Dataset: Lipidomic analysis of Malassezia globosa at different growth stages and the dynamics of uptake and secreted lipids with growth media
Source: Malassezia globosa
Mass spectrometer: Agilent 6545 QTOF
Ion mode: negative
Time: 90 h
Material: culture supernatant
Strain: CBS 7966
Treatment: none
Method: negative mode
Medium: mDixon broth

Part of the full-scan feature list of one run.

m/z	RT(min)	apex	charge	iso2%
809.577	2.03	4.2e4	1	23
827.587	2.03	8.6e3	1	19
505.297	2.03	3.9e3	-	-
578.301	2.03	3.9e3	-	-
393.330	2.03	3.8e3	-	-
337.206	2.03	3.6e3	-	-
505.280	2.03	3.4e3	-	-
498.290	2.03	2.7e3	1	-
391.291	2.03	5.0e5	-	-
783.584	2.03	4.9e5	-	-
784.585	2.03	4.3e5	1	7
392.291	2.03	3.9e5	1	2
339.201	2.03	2.3e4	1	-
435.294	2.03	1.9e4	1	-
454.282	2.03	1.3e4	1	7
1183.859	2.03	1.2e4	1	32
551.286	2.03	5.3e3	1	30
421.228	2.03	4.0e3	1	-
507.295	2.03	3.5e3	1	49
353.202	2.03	3.3e3	1	-
838.585	2.03	3.2e3	1	-
550.291	2.03	3.0e3	-	-
821.535	2.03	2.9e3	-	-
325.185	2.04	3.4e4	-	-
805.561	2.04	1.2e4	1	19
808.579	2.04	9.5e3	-	-
717.479	2.04	7.1e3	1	18
463.289	2.04	4.8e3	1	-
506.296	2.04	3.3e3	-	-
791.567	2.04	3.2e3	1	-
480.303	2.04	2.8e3	-	-
471.271	2.04	2.8e3	-	-
476.302	2.04	2.8e3	-	-
813.590	2.04	7.4e3	1	17
297.154	2.04	6.2e3	1	-
489.185	2.04	2.7e3	1	-
467.303	2.05	9.7e3	1	-
731.494	2.05	5.3e3	-	-
518.350	2.05	2.9e3	1	-
852.601	2.06	5.5e3	1	13
460.308	2.10	1.7e4	1	7
315.255	2.13	4.5e3	-	-
430.298	2.16	8.1e3	-	-
284.224	2.20	3.6e3	1	-
334.240	2.22	1.6e4	1	4
358.240	2.25	3.9e3	1	-
119.036	2.25	5.2e3	-	-
134.865	2.42	1.1e4	-	-
1033.988	2.43	8.2e4	1	-
982.990	2.44	3.3e3	-	-
123.902	2.48	3.6e3	-	-
136.863	2.52	4.8e3	-	-
310.240	2.55	9.1e3	1	5
591.356	2.56	1.2e4	1	12
251.203	2.71	2.7e3	-	-
465.287	2.80	1.3e4	1	8
112.986	2.86	9.3e3	-	-
419.282	2.87	2.2e5	1	5
839.570	2.87	1.9e4	1	18
455.259	2.87	7.1e3	1	42
298.240	2.87	6.4e3	1	-
311.170	2.87	3.9e3	1	-
339.201	2.87	3.3e3	1	-
325.185	2.88	4.6e3	-	-
463.289	2.88	4.3e3	-	-
1033.988	2.91	8.3e4	-	-
336.256	3.03	4.1e4	1	3
360.256	3.04	5.9e3	1	17
297.245	3.27	2.7e3	1	-
172.830	3.28	3.2e3	-	-
386.271	3.31	3.3e3	1	-
324.256	3.31	4.6e3	1	-
248.972	3.53	3.3e3	-	-
336.256	3.55	3.1e3	1	-
982.990	3.57	3.1e3	-	-
435.313	3.59	2.9e3	1	-
362.271	3.66	3.4e3	1	-
312.256	3.74	1.4e5	1	3
625.518	3.75	5.4e3	1	12
338.252	3.75	3.2e3	1	-
356.263	3.75	3.1e3	1	23
400.271	3.75	2.6e3	1	-
112.986	3.76	1.1e4	-	-
967.004	3.95	2.1e4	1	-
170.833	4.02	3.7e3	-	-
271.229	4.10	1.3e4	1	-
338.272	4.25	9.9e4	1	3
326.271	4.44	4.5e3	-	-
338.271	4.47	5.4e3	1	-
271.229	4.47	4.8e3	1	-
838.585	4.58	2.8e3	1	26
966.001	4.59	1.1e5	-	-
297.245	4.66	5.8e3	1	-
838.585	4.78	3.2e3	1	-
326.271	4.78	4.2e3	1	-
1033.988	5.04	8.6e4	-	-
297.245	5.06	3.1e3	-	-
797.559	5.27	5.8e3	1	21
301.218	5.30	2.8e3	-	-
968.006	5.38	4.8e3	-	-
340.287	5.92	5.3e4	1	3
401.292	5.94	2.9e3	1	-
445.319	6.03	4.5e3	1	-
489.345	6.07	5.0e3	1	-
533.371	6.09	4.8e3	1	-
577.398	6.10	4.5e3	1	12
665.450	6.11	3.7e3	1	-
621.424	6.11	5.0e3	1	13
327.234	6.19	4.1e3	1	-
253.218	6.23	5.1e3	1	-
299.260	6.27	6.6e3	1	7
202.019	6.27	3.9e3	-	-
203.016	6.28	3.5e3	-	-
175.003	6.34	3.1e3	-	-
325.185	6.44	5.3e3	1	-
339.201	6.44	4.2e3	-	-
311.170	6.44	3.5e3	-	-
303.234	6.48	1.2e4	1	4
299.261	6.55	3.1e3	1	-
822.590	6.58	5.0e3	1	17
279.234	6.67	3.8e4	1	2
329.251	6.71	4.5e3	1	-
130.000	6.72	2.7e3	-	-
130.996	6.77	5.4e3	-	-
1033.988	6.82	8.2e4	-	-
158.012	6.87	8.9e3	-	-
203.016	6.87	4.8e3	-	-
781.564	6.90	4.6e3	1	24
130.017	6.95	4.8e3	-	-
205.014	6.98	5.7e3	-	-
157.015	6.98	2.8e3	-	-
781.564	7.00	8.1e3	1	18
982.990	7.09	2.8e3	-	-
233.009	7.13	2.6e3	-	-
487.310	7.15	4.2e3	-	-
159.009	7.21	1.2e4	-	-
204.018	7.21	5.0e3	-	-
174.007	7.22	2.8e3	-	-
131.014	7.23	6.6e3	-	-
202.019	7.25	4.8e3	-	-
175.003	7.28	3.0e3	-	-
239.060	7.31	2.9e3	-	-
382.334	7.31	2.9e3	1	-
409.279	7.32	3.1e3	1	-
325.185	7.33	1.3e4	1	7
305.250	7.33	3.8e3	1	-
255.234	7.33	1.7e5	1	1
311.170	7.33	1.1e4	1	-
339.201	7.33	9.9e3	1	9
415.251	7.33	6.4e3	1	-
414.254	7.33	5.6e3	-	-
423.295	7.33	4.5e3	1	-
387.239	7.33	3.7e3	1	-
511.475	7.33	2.8e3	1	-
745.612	7.33	2.8e3	1	17
293.178	7.34	6.0e3	-	-
437.311	7.34	4.9e3	1	-
417.323	7.35	3.2e3	-	-
204.018	7.40	4.0e3	-	-
157.015	7.40	2.6e3	-	-
203.017	7.40	3.6e3	-	-
202.019	7.41	3.9e3	-	-
131.014	7.41	5.3e3	-	-
487.311	7.43	4.9e3	-	-
205.014	7.43	4.6e3	-	-
175.003	7.46	2.6e3	-	-
159.009	7.46	1.2e4	1	-
134.865	7.47	3.0e3	-	-
130.996	7.48	4.8e3	-	-
130.017	7.48	4.4e3	-	-
158.012	7.49	7.9e3	-	-
1033.988	7.51	8.9e4	-	-
417.323	7.52	3.6e3	-	-
239.060	7.54	3.7e3	-	-
281.250	7.54	3.5e5	1	3
325.185	7.54	1.3e4	1	7
311.170	7.54	9.7e3	1	6
441.267	7.54	7.5e3	1	13
563.507	7.54	7.3e3	1	12
293.178	7.54	5.9e3	1	-
440.270	7.54	5.2e3	-	-
451.327	7.54	4.8e3	1	-
437.311	7.54	4.5e3	-	-
745.613	7.54	3.3e3	1	-
339.201	7.55	9.6e3	1	-
413.254	7.55	3.4e3	-	-
313.079	7.55	5.4e3	1	24
423.296	7.55	3.3e3	-	-
165.041	7.56	4.2e3	-	-
223.028	7.56	3.1e3	-	-
726.533	7.71	5.7e3	1	19
281.250	7.71	5.5e3	1	-
134.865	7.86	3.2e3	-	-
745.613	7.89	6.3e3	1	-
203.016	8.04	4.8e3	-	-
765.569	8.04	2.7e3	1	-
982.990	8.22	3.0e3	-	-
702.533	8.29	1.8e4	1	13
175.004	8.31	3.3e3	1	-
132.868	8.42	3.3e3	-	-
